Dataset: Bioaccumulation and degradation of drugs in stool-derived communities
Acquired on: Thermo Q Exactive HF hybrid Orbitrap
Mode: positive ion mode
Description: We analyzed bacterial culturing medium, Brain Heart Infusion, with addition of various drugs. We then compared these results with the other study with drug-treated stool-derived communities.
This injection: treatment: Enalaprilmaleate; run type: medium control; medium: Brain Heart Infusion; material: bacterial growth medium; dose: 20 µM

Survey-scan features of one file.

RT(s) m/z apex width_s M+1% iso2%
182 325.148 1.3e6 2 43 -
182 551.231 1.3e6 2 - -
182 526.773 8.9e5 2 72 -
182 213.208 8.7e5 5 - -
182 360.199 8.1e5 4 - -
182 618.309 7.8e5 3 - -
182 252.169 6.4e5 4 - -
182 287.177 6.2e5 3 - -
182 258.679 5.1e5 3 - -
182 298.685 5.0e5 2 - -
182 287.244 4.8e5 3 - -
182 287.673 4.8e5 3 - -
182 325.167 4.3e5 2 - -
182 418.205 4.2e5 4 - -
182 307.205 4.1e5 2 - -
182 459.256 3.9e5 3 - -
182 489.225 3.6e5 3 - -
182 373.683 3.3e5 2 - -
182 542.773 3.3e5 2 - -
182 290.146 3.8e6 2 - -
182 289.162 3.6e6 2 12 27
182 335.193 1.5e6 2 - -
182 271.104 1.4e6 3 12 -
182 295.150 1.3e6 3 17 -
182 376.219 1.2e6 4 - -
182 380.203 1.1e6 4 22 -
182 332.193 9.9e5 3 - -
182 252.163 8.3e5 3 28 -
182 402.283 8.2e5 3 - -
182 383.240 7.2e5 3 - -
182 489.115 5.6e5 2 - -
182 238.155 4.8e5 3 - -
182 292.163 4.4e5 2 - -
182 251.670 4.2e5 5 - -
182 434.224 4.1e5 3 - -
182 433.240 3.4e5 2 - -
182 503.257 3.1e5 2 - -
182 404.214 4.1e6 2 16 -
182 517.335 3.0e6 2 28 -
182 362.204 2.1e6 2 - -
182 518.265 2.1e6 2 55 -
182 374.276 1.2e6 2 22 -
182 237.164 9.3e5 4 - -
182 187.642 9.3e5 3 18 -
182 432.220 8.6e5 2 - -
182 391.194 6.6e5 2 - -
182 319.173 5.9e5 2 - -
182 272.682 5.0e5 4 - -
182 623.216 4.8e5 2 - -
182 309.695 4.6e5 2 - -
182 366.213 4.2e5 4 - -
182 390.211 4.2e5 3 - -
182 294.677 4.2e5 3 - -
183 146.165 2.0e6 3 7 -
183 266.166 1.6e6 3 20 -
183 363.188 1.3e6 3 15 -
183 391.182 7.3e5 2 - -
183 476.711 5.3e5 2 - -
183 410.214 5.3e5 3 - -
183 419.213 4.3e5 2 50 -
183 347.168 4.2e5 2 - -
183 390.199 1.4e6 3 - -
183 173.134 1.0e6 2 - -
183 238.166 6.6e5 3 22 -
183 401.896 5.4e5 3 67 -
183 551.195 5.3e5 3 - -
183 518.247 5.3e5 2 42 -
183 401.264 4.8e5 3 44 -
183 515.263 4.1e5 3 83 -
183 389.215 4.1e5 3 - -
183 265.674 3.9e5 5 - -
183 388.713 3.9e5 3 - -
183 321.177 3.3e5 2 - -
184 491.789 2.2e6 2 60 -
184 349.172 2.1e6 2 16 -
184 259.627 1.4e6 3 29 -
184 377.167 6.1e5 3 - -
184 308.159 4.3e5 2 - -
184 236.156 3.8e5 2 - -
184 343.845 3.8e5 2 - -
184 400.267 3.7e5 2 - -
184 243.151 3.3e5 3 - -
184 301.685 3.2e5 4 - -
184 151.035 9.9e5 4 - -
184 328.195 9.0e5 3 51 -
184 420.715 7.2e5 3 53 -
184 200.637 6.3e5 3 - -
184 300.198 6.0e5 2 28 -
184 587.310 4.9e5 3 80 -
184 373.178 4.5e5 3 - -
184 156.593 4.5e5 3 - -
185 142.590 6.6e5 3 - -
185 484.781 4.7e5 3 - -
185 380.217 8.6e5 3 46 -
185 187.629 7.3e5 3 - -
185 201.632 4.4e5 3 - -
185 261.037 4.1e5 2 - -
185 173.626 3.7e5 3 - -
186 118.065 1.5e6 5 - -
186 352.118 8.3e5 3 - -
186 152.111 7.5e5 3 - -
186 346.245 5.4e5 3 18 -
186 202.635 3.8e5 3 - -
186 216.632 3.4e5 3 - -
186 275.208 3.1e6 3 12 -
186 303.214 2.2e6 3 13 -
186 166.114 1.2e6 3 13 -
186 312.178 5.2e5 5 - -
186 477.773 3.9e5 3 38 -
186 216.140 3.8e5 3 - -
187 90.055 2.9e6 3 - -
187 266.658 1.2e6 3 25 -
187 412.231 4.9e5 3 - -
187 376.256 3.5e5 3 - -
187 357.694 8.0e5 4 39 -
187 532.309 5.3e5 3 - -
188 380.235 5.1e5 3 59 -
188 322.175 4.8e5 5 - -
189 426.223 1.1e6 3 43 -
189 146.165 4.5e6 3 - -
189 284.484 3.4e5 3 55 -
190 390.704 1.9e6 4 47 -
190 260.805 5.0e5 3 40 -
191 116.071 2.6e6 3 6 -
192 72.081 2.1e6 4 - -
193 107.071 8.0e5 15 - -
193 104.071 1.4e6 9 - -
194 118.065 2.0e6 9 - -
194 116.071 2.3e6 3 - -
196 203.223 4.9e5 11 - -
196 129.139 3.6e5 16 - -
197 118.065 2.4e6 5 - -
197 74.097 1.7e6 13 - -
197 125.986 1.0e6 14 - -
197 167.013 7.5e5 16 9 -
198 86.060 1.0e6 7 - -
199 116.071 2.0e6 7 - -
199 159.969 4.5e5 33 - -
200 74.097 1.9e6 6 - -
200 426.223 5.6e5 7 42 -
201 100.076 1.1e6 12 - -
201 72.081 2.2e6 11 - -
201 104.071 1.3e6 9 - -
202 214.102 4.1e5 16 - -
203 144.066 3.9e5 30 - -
204 60.045 1.3e6 6 - -
204 214.080 3.5e5 17 - -
204 242.983 3.2e5 25 - -
204 72.081 2.0e6 2 - -
205 114.092 1.3e6 8 - -
205 95.050 6.5e5 21 - -
205 215.016 4.2e5 18 - -
205 118.065 2.4e6 9 - -
205 60.045 1.2e6 3 - -
207 61.040 9.9e5 16 - -
207 86.060 9.8e5 2 7 -
207 214.085 5.5e5 4 - -
208 60.045 1.4e6 2 - -
208 100.076 1.2e6 7 - -
208 214.101 3.7e5 5 - -
210 74.097 1.7e6 4 - -
210 104.071 1.2e6 16 - -
211 114.092 1.2e6 4 - -
211 86.060 9.1e5 3 - -
212 116.071 1.8e6 3 - -
212 61.040 1.2e6 4 - -
212 86.060 8.8e5 5 - -
213 118.065 2.2e6 6 - -
214 74.097 1.5e6 2 - -
214 72.081 2.0e6 3 - -
216 60.045 1.3e6 2 - -
217 100.076 1.1e6 8 - -
217 537.536 4.8e5 8 40 -
218 116.071 1.7e6 4 - -
218 86.060 7.2e5 8 - -
219 61.040 1.2e6 7 - -
220 72.081 2.0e6 8 - -
221 114.092 1.2e6 9 - -
222 61.040 1.3e6 6 - -
223 116.071 1.5e6 2 - -
223 60.045 1.8e6 2 - -
223 88.112 7.7e5 23 - -
225 60.045 2.0e6 2 - -
225 84.081 8.1e5 22 - -
227 88.112 7.7e5 2 - -
227 84.081 9.2e5 2 - -
